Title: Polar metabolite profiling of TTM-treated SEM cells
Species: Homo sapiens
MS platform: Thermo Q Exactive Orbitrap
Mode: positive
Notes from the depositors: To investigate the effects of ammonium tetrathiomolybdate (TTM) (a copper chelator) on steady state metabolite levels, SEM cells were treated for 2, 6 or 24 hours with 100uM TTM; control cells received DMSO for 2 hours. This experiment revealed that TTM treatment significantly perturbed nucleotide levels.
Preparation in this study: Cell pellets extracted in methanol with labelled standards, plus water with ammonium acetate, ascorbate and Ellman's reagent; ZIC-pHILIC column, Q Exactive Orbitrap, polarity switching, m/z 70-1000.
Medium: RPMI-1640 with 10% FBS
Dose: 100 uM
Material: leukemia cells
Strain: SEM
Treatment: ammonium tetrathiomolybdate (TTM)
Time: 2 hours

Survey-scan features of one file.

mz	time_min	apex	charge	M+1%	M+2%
256.176	12.16	8.5e4	-	-	-
606.087	12.18	1.5e5	-	-	-
319.078	12.18	8.8e4	-	-	-
200.112	12.22	4.1e5	-	-	-
95.061	12.22	2.5e5	-	-	-
372.115	12.22	1.2e5	-	-	-
710.223	12.22	8.7e4	-	-	-
400.146	12.24	1.1e5	-	-	-
301.067	12.24	1.1e5	-	-	-
112.051	12.24	9.8e4	-	-	-
297.057	12.24	8.0e4	-	-	-
284.061	12.24	8.0e4	-	-	-
123.092	12.24	7.4e4	-	-	-
286.250	12.26	1.1e5	-	-	-
147.092	12.26	9.2e4	-	-	-
377.071	12.28	2.1e5	-	-	-
137.071	12.28	7.5e4	-	-	-
208.046	12.34	4.4e5	-	-	-
375.104	12.38	1.5e5	-	-	-
328.076	12.40	9.2e4	-	-	-
470.116	12.40	7.7e4	-	-	-
170.093	12.40	7.6e4	-	-	-
306.094	12.42	1.8e5	-	-	-
338.073	12.42	1.4e5	-	-	-
210.101	12.42	1.3e5	-	-	-
179.036	12.42	1.2e5	-	-	-
347.060	12.42	1.1e5	-	-	-
164.007	12.42	9.4e4	-	-	-
176.140	12.42	8.4e4	-	-	-
343.028	12.44	1.5e5	-	-	-
189.160	12.46	1.9e5	-	-	-
354.068	12.46	9.8e4	-	-	-
243.966	12.48	9.5e4	-	-	-
188.176	12.50	4.2e5	-	-	-
395.094	12.50	9.7e4	-	-	-
424.104	12.54	1.7e5	-	-	-
336.057	12.54	1.4e5	-	-	-
252.138	12.56	1.0e5	-	-	-
379.099	12.56	7.5e4	-	-	-
397.090	12.58	9.5e4	-	-	-
